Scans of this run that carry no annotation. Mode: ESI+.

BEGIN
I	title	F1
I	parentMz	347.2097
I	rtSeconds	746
#m/z (Th)  INTENSITY
81.0704  10
93.0705  9
95.0862  11
105.0699  50
107.0856  8
109.1012  8
119.0852  31
123.1184  15
131.0861  100
132.0879  10
133.1002  12
145.1022  21
149.1333  18
151.1120  56
159.1177  16
171.1166  12
187.1119  8
201.0914  8
251.1782  17
269.1907  54
270.1945  10
279.1748  9
END

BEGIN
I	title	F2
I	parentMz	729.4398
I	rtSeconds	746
#m/z (Th)  INTENSITY
269.1909  15
270.1930  3
297.1857  43
298.1890  9
301.2189  5
329.2117  100
330.2149  23
347.2204  13
348.2237  4
END

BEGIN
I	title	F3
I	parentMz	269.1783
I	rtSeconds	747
#m/z (Th)  INTENSITY
69.0690  6
81.0700  30
91.0544  8
93.0702  13
105.0708  100
106.0753  11
107.0846  23
109.1052  7
117.0664  8
119.0862  9
123.1186  22
131.0851  28
143.0859  11
151.1136  17
157.0984  6
169.1002  9
181.1007  7
195.1142  6
197.1698  6
209.1304  6
212.1614  6
251.1796  8
END

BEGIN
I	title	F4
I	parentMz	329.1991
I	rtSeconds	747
#m/z (Th)  INTENSITY
81.0703  16
93.0700  21
95.0854  24
105.0695  87
107.0866  21
109.1006  14
119.0497  26
119.0850  26
121.0643  15
123.1172  40
131.0857  100
133.1012  16
143.0850  11
145.1017  14
149.1337  36
151.1117  77
159.1182  14
201.0912  18
251.1767  15
269.1907  81
270.1951  15
279.1774  11
END

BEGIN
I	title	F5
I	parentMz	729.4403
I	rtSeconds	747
#m/z (Th)  INTENSITY
149.1327  6
269.1906  16
297.1847  43
298.1907  10
301.2211  4
329.2110  100
330.2155  20
347.2223  17
348.2218  4
END

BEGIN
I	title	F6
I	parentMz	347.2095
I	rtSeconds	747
#m/z (Th)  INTENSITY
81.0700  9
93.0701  9
95.0849  12
105.0700  47
107.0876  10
109.1018  8
119.0506  9
119.0862  29
123.1184  16
131.0862  100
132.0898  10
133.1019  11
145.1008  22
149.1317  22
151.1114  54
159.1166  16
171.1176  17
251.1816  16
269.1906  51
270.1973  12
279.1742  9
297.1843  10
END

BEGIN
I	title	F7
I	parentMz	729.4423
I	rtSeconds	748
#m/z (Th)  INTENSITY
149.1353  5
269.1897  17
270.1920  3
297.1861  39
298.1883  8
301.2175  5
329.2110  100
330.2144  20
347.2215  16
348.2267  4
END

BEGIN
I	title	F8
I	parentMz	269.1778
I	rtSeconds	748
#m/z (Th)  INTENSITY
67.0541  10
77.0400  6
79.0544  6
81.0698  23
91.0540  15
93.0704  16
95.0863  6
105.0703  100
107.0870  17
109.0645  9
109.1037  11
123.1176  22
131.0850  20
133.1018  13
143.0845  12
151.1151  19
157.1026  8
169.1005  7
171.1140  5
183.1184  6
195.1165  12
251.1727  6
END

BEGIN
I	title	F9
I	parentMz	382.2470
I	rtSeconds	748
#m/z (Th)  INTENSITY
105.0704  21
107.0476  15
107.0839  9
119.0880  13
121.0637  12
131.0858  64
145.1031  16
149.1334  24
151.1121  29
171.1177  13
177.1300  8
187.1095  14
201.0926  8
219.1372  9
251.1837  16
269.1901  100
270.1927  24
279.1779  14
297.1868  47
298.1857  10
301.2136  16
329.2051  7
END

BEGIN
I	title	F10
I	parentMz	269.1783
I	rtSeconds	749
#m/z (Th)  INTENSITY
81.0687  21
93.0705  18
105.0707  100
107.0842  8
109.0665  7
109.0997  8
123.0827  7
123.1168  19
131.0873  13
133.1044  14
143.0837  13
145.0974  5
149.1357  7
151.1112  17
155.0845  11
157.0996  7
169.1023  10
171.1116  5
195.1153  8
209.1344  6
211.1491  6
251.1833  10
END

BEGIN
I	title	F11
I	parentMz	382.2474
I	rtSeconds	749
#m/z (Th)  INTENSITY
95.0493  9
105.0695  24
107.0496  20
119.0863  18
123.1134  9
131.0865  72
132.0908  11
145.1091  11
149.1342  26
151.1122  36
171.1157  14
187.1123  11
201.0893  12
219.1354  10
251.1776  16
269.1909  100
270.1950  19
279.1790  12
285.1814  9
297.1843  52
298.1905  17
301.2157  17
END

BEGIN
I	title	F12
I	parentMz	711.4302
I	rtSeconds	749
#m/z (Th)  INTENSITY
131.0871  3
149.1324  11
219.1371  5
269.1892  31
270.1942  6
297.1841  63
298.1888  12
301.2200  5
329.2114  100
330.2155  17
331.2097  4
333.2079  5
347.2160  13
348.2190  3
349.2006  3
363.2178  11
END

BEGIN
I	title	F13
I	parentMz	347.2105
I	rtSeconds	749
#m/z (Th)  INTENSITY
93.0702  10
95.0849  14
105.0703  53
107.0869  9
109.1027  8
119.0865  30
123.1172  20
131.0860  100
132.0875  11
133.1002  10
145.1020  26
149.1326  22
151.1124  48
159.1171  15
171.1183  15
177.1266  9
201.0907  9
251.1807  18
269.1909  56
270.1935  13
279.1725  9
297.1842  11
END

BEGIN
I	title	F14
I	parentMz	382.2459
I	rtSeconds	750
#m/z (Th)  INTENSITY
95.0481  15
105.0705  27
107.0507  13
119.0854  22
121.0665  11
131.0860  70
145.1020  12
149.1301  33
151.1117  33
159.1196  12
171.1181  13
201.0912  13
219.1363  11
251.1805  26
269.1914  100
270.1951  22
279.1778  14
285.1866  23
297.1812  50
298.1877  14
301.2184  20
329.2084  12
END

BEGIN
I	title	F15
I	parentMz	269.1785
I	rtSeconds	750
#m/z (Th)  INTENSITY
79.0551  9
81.0707  32
95.0839  9
105.0712  100
106.0725  14
107.0874  21
119.0819  10
123.1188  22
131.0832  17
133.1004  15
143.0882  12
145.0998  7
147.0828  6
151.1126  26
155.0859  14
159.1152  8
169.1006  16
171.1161  10
173.0934  7
185.1387  8
195.1248  9
209.1373  7
END

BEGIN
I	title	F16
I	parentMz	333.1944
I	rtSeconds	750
#m/z (Th)  INTENSITY
81.0690  15
95.0864  8
105.0719  15
107.0854  14
109.0980  9
117.0706  8
119.0852  7
121.0656  25
121.1023  7
123.1165  25
133.0996  11
135.0445  100
136.0467  8
147.1181  41
151.1134  25
163.0750  29
165.1276  49
166.1311  9
175.1114  13
185.0952  9
193.1237  24
283.1688  10
END

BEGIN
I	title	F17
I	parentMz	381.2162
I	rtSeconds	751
#m/z (Th)  INTENSITY
69.0330  18
95.0495  43
105.0700  22
107.0501  13
119.0867  22
131.0844  66
149.1322  26
151.1120  49
159.1188  19
187.1123  12
217.1568  15
219.1363  14
245.1545  16
251.1809  20
267.2088  16
269.1899  100
270.1927  15
285.1842  45
297.1839  41
301.2144  18
303.1925  20
317.2083  15
END

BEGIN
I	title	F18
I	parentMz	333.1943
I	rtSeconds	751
#m/z (Th)  INTENSITY
81.0700  14
95.0860  10
105.0704  11
107.0852  11
109.1022  9
117.0692  7
119.0854  7
121.0645  21
121.1001  8
123.1169  23
133.1003  10
135.0445  100
136.0477  10
145.0658  10
147.1175  44
148.1210  7
151.1133  23
161.0923  7
163.0761  28
165.1274  50
175.1130  15
193.1220  23
END

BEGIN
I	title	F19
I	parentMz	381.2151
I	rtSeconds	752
#m/z (Th)  INTENSITY
69.0348  29
95.0493  95
119.0879  31
121.0676  17
131.0868  55
143.0803  17
145.1031  22
149.1305  21
151.1116  16
159.1178  18
219.1364  29
245.1550  37
257.1911  33
269.1891  100
270.2016  21
285.1854  71
286.1907  17
289.2130  20
297.1861  44
301.2171  23
303.2025  25
317.2087  23
END

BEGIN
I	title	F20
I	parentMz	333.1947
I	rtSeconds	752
#m/z (Th)  INTENSITY
81.0712  9
95.0861  9
105.0706  11
107.0861  10
109.1011  8
121.0647  22
121.1002  8
123.1171  22
133.1008  11
135.0447  100
136.0489  9
145.0661  13
147.1169  47
151.1116  29
159.0804  6
161.0977  6
163.0765  29
165.1276  48
166.1317  7
175.1123  16
193.1235  22
283.1671  8
END

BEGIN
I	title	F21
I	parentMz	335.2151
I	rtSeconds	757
#m/z (Th)  INTENSITY
81.0697  23
95.0831  14
105.0721  23
107.0886  19
121.0638  33
123.1183  27
133.1008  13
135.0449  100
136.0466  22
145.0678  16
147.0805  12
147.1179  45
148.1213  17
151.1121  33
161.0979  18
163.0777  33
164.0769  13
165.1280  59
166.1289  21
175.1106  27
185.0959  18
193.1245  29
END

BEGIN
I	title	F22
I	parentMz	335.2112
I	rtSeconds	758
#m/z (Th)  INTENSITY
81.0715  25
93.0705  17
95.0867  22
105.0694  23
107.0862  21
109.1013  22
119.0854  19
121.0646  31
121.0991  15
123.1175  22
135.0452  100
145.0670  22
145.1022  15
147.1178  50
151.1143  25
161.0973  14
163.0784  34
165.1276  42
166.1306  17
173.1322  14
175.1120  34
193.1217  22
END

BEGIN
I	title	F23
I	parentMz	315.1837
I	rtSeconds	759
#m/z (Th)  INTENSITY
81.0692  35
93.0740  29
95.0847  38
105.0697  32
107.0853  38
117.0722  35
119.0852  36
121.0643  33
131.0872  100
145.1020  63
147.0803  44
147.1169  23
157.0989  25
159.1167  25
161.0936  23
171.1189  22
173.1337  86
185.1312  45
195.1182  31
201.1269  25
251.1794  31
297.1878  23
END

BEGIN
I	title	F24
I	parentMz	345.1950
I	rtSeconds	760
#m/z (Th)  INTENSITY
79.0531  4
91.0552  8
95.0838  3
97.1005  4
105.0674  6
107.0854  5
119.0870  12
121.0642  29
131.0836  11
133.1018  6
143.0904  4
145.1025  11
147.0804  100
148.0852  14
151.1124  6
157.1004  4
159.1139  5
161.0959  5
173.1342  18
211.1440  4
219.1373  5
269.1881  8
END

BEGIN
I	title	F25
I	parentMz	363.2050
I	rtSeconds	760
#m/z (Th)  INTENSITY
95.0853  3
121.0655  22
135.0819  3
147.0807  100
148.0840  11
151.1116  4
161.0977  3
177.1294  4
187.1113  4
257.1894  3
267.1748  4
285.1846  6
317.2108  5
END

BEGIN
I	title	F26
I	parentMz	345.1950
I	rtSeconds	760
#m/z (Th)  INTENSITY
91.0552  3
95.0859  5
105.0683  4
107.0843  3
109.1002  3
117.0711  3
119.0864  8
121.0647  22
131.0847  6
135.0783  5
145.0662  4
145.1048  3
147.0807  100
148.0852  14
149.1341  3
151.1143  4
159.1178  6
161.0944  6
173.1298  5
187.1114  5
188.1142  3
267.1703  6
END

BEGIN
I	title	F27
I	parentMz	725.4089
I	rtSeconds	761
#m/z (Th)  INTENSITY
317.2143  6
345.2068  72
346.2094  14
363.2176  100
364.2233  24
END

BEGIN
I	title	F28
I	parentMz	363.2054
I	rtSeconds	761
#m/z (Th)  INTENSITY
121.0653  21
123.1183  3
135.0810  5
145.0660  3
147.0810  100
148.0841  12
161.0964  3
177.1293  4
187.1123  3
267.1765  3
285.1856  5
317.2116  5
END

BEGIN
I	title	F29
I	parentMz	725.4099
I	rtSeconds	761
#m/z (Th)  INTENSITY
317.2122  6
345.2068  65
346.2109  14
363.2162  100
364.2228  23
END

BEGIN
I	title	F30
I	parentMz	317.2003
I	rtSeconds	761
#m/z (Th)  INTENSITY
81.0704  5
91.0521  9
95.0871  9
105.0696  6
107.0856  5
117.0715  6
119.0842  10
121.0643  23
121.1044  6
131.0860  7
132.0578  6
135.0844  4
143.0872  5
145.0994  9
147.0811  100
148.0850  14
157.0982  5
159.1138  6
161.0954  11
171.1201  6
173.1320  5
197.1325  5
END

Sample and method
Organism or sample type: Eremophila pungens
Mass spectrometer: micrOTOF-Q II
Study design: Leaf extracts of 291 species and subspecies of the plant tribe Myoporeae, mainly Eremophila, were profiled by untargeted LC-MS/MS to build a molecular network of chemical diversity. Samples are grouped by phylogenetic clade, leaf traits, pollination, distribution and traditional use. Pooled QC samples are included.
Preparation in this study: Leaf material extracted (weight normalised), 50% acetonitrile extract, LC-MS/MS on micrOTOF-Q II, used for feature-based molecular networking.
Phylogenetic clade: h12
Material: leaf extract
Setting: eremean
Title: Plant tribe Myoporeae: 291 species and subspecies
